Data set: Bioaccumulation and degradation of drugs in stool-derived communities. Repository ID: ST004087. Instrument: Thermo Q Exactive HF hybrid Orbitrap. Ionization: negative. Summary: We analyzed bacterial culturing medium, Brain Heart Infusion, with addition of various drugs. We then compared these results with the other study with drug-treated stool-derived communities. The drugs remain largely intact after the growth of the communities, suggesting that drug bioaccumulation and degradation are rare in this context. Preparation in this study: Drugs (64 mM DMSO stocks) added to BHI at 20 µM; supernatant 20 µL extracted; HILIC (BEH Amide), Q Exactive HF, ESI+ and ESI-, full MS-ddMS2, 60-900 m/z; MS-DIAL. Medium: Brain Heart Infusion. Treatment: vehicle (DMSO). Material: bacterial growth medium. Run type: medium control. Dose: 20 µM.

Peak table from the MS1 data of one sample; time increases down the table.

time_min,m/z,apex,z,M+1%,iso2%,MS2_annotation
2.87,517.189,3.0e6,1,20,-,
2.87,461.189,2.4e6,1,23,-,
2.87,404.105,2.0e6,1,10,-,
2.87,247.094,7.3e6,1,9,-,
2.87,216.099,2.6e6,1,8,-,Alanyl-l-glutamine; C8H15N3O4 [M-H]-
2.87,524.248,1.8e6,1,28,-,
2.88,444.229,1.9e6,1,22,-,
2.89,474.147,5.0e6,-,-,-,
2.89,205.083,4.9e6,1,8,-,
2.89,233.078,4.2e6,1,10,-,C8H13N2O6-
2.89,176.056,3.3e6,1,9,-,C6H10NO5-
2.89,96.968,2.5e6,-,-,-,
2.89,346.126,1.8e6,-,-,-,
2.90,244.167,3.1e6,1,12,-,
2.90,439.086,2.6e6,-,-,-,
2.90,317.147,2.1e6,1,14,-,
2.90,190.970,1.8e6,-,-,-,
2.90,132.029,1.0e8,1,4,1,C4H6NO4-
2.90,230.007,4.6e6,-,-,-,
2.90,88.040,4.0e6,1,6,-,
2.90,241.002,3.6e6,1,5,-,C6H9O8S-
2.90,275.089,2.3e6,1,8,-,
2.91,91.003,4.1e6,-,-,-,
2.92,194.946,7.7e7,1,0,2,
2.92,176.935,2.7e7,-,-,-,
2.92,292.924,2.0e7,-,-,-,
2.92,78.958,1.4e7,-,-,-,
2.92,96.951,3.6e6,-,-,-,
2.92,196.894,3.1e6,-,-,-,
2.92,142.974,2.3e6,-,-,-,
2.92,390.901,2.2e6,-,-,-,
2.92,96.985,1.6e6,-,-,-,
2.93,207.992,3.6e6,-,-,-,C5H6NO6S-
2.93,362.051,2.4e6,-,-,-,
2.93,190.972,1.5e6,-,-,-,
2.94,252.039,2.5e6,-,-,-,
2.94,474.184,2.3e6,1,21,-,
2.94,219.062,1.2e7,1,9,-,
2.94,271.082,4.8e6,-,-,-,
2.95,173.104,9.7e7,1,7,-,C6H13N4O2-
2.95,154.062,6.2e7,1,6,-,
2.95,131.082,8.5e6,1,6,-,
2.95,191.067,6.6e6,1,7,-,
2.95,232.094,3.7e6,1,9,-,
2.95,347.216,3.3e6,1,11,-,C12H27N8O4-
2.95,384.226,2.1e6,1,20,-,
2.95,469.278,1.6e6,1,20,-,
2.95,393.222,1.6e6,-,-,-,
2.96,145.098,4.6e7,1,7,-,
2.96,112.985,5.8e6,-,-,-,
2.96,255.110,5.0e6,1,9,-,
2.96,334.126,3.4e6,1,14,5,
2.96,331.199,1.7e6,1,11,-,
2.96,96.969,9.8e6,-,-,-,
2.96,225.099,9.5e6,1,9,-,C9H13N4O3-
2.96,261.073,4.9e6,1,10,-,C9H13N2O7-
2.96,218.078,2.6e6,1,8,6,C7H12N3O5-
2.96,128.035,2.3e6,-,-,-,
2.96,575.232,2.0e6,1,25,-,
2.96,333.142,1.8e6,1,16,-,
2.96,260.089,1.7e6,-,-,-,
2.97,216.135,7.4e6,1,9,-,C9H18N3O3-
2.97,488.200,3.3e6,1,21,-,
2.99,319.126,3.7e6,1,13,-,C11H19N4O7-
2.99,389.132,2.3e6,1,16,-,
2.99,258.039,2.0e6,1,7,-,
2.99,130.087,2.4e6,-,-,-,
2.99,241.094,2.2e6,1,10,-,
2.99,247.057,1.8e6,1,9,-,C8H11N2O7-
3.00,246.146,3.1e6,1,11,-,
3.02,375.116,3.3e6,1,14,2,
3.02,274.141,2.2e6,1,12,-,C11H20N3O5-
3.02,202.119,1.7e6,1,7,-,
3.02,275.125,2.9e6,1,10,-,
3.02,331.163,1.9e6,1,14,-,C13H23N4O6-
3.03,232.130,2.0e6,1,10,-,
3.03,260.125,1.8e6,1,11,-,C10H18N3O5-
3.04,221.060,4.2e6,1,7,4,
3.06,112.936,5.1e7,1,0,10,
3.06,130.087,2.6e6,-,-,-,
3.08,96.959,5.2e7,1,0,4,
3.08,194.927,1.3e7,-,-,-,
3.16,130.087,2.6e6,-,-,-,
3.16,128.035,2.1e6,-,-,-,
3.18,91.003,3.9e6,-,-,-,
3.19,128.035,1.8e6,-,-,-,
3.21,96.969,1.5e6,-,-,-,
3.22,128.035,2.0e6,-,-,-,
3.23,91.003,3.7e6,-,-,-,
3.25,128.035,1.8e6,-,-,-,
3.26,130.087,2.8e6,-,-,-,
3.27,91.003,3.7e6,-,-,-,
3.29,128.035,1.7e6,-,-,-,
3.30,91.003,3.6e6,-,-,-,
3.31,112.985,6.9e6,-,-,-,
3.35,112.985,7.9e6,-,-,-,
3.41,130.087,2.6e6,-,-,-,
3.42,112.985,7.7e6,-,-,-,
3.42,116.928,1.8e6,-,-,-,
3.42,128.035,1.7e6,-,-,-,
3.43,91.003,3.8e6,-,-,-,
3.44,91.003,3.9e6,-,-,-,
3.44,128.035,1.6e6,-,-,-,
3.45,116.928,2.2e6,-,-,-,
3.48,130.087,2.8e6,-,-,-,
3.52,130.087,2.7e6,-,-,-,
3.52,128.035,1.7e6,-,-,-,
3.54,116.928,2.9e6,-,-,-,
3.54,130.087,2.8e6,-,-,-,
3.54,128.035,1.9e6,-,-,-,
3.56,128.035,1.7e6,-,-,-,
3.57,112.985,8.7e6,1,2,1,
3.57,130.087,2.8e6,-,-,-,
3.57,115.920,1.8e6,-,-,-,
3.59,116.928,3.4e6,-,-,-,
3.59,130.087,2.8e6,-,-,-,
3.59,128.035,1.8e6,-,-,-,
3.61,100.933,1.8e6,-,-,-,
3.61,112.985,8.4e6,-,-,-,
3.61,128.035,1.9e6,-,-,-,
3.63,100.933,1.6e6,-,-,-,
3.65,128.035,1.8e6,-,-,-,
3.66,115.920,1.5e6,-,-,-,
3.67,112.985,8.1e6,-,-,-,
3.67,130.087,3.0e6,-,-,-,
3.70,112.985,8.2e6,-,-,-,
3.71,130.087,2.9e6,-,-,-,
3.73,128.035,1.6e6,-,-,-,
3.74,91.003,3.7e6,-,-,-,
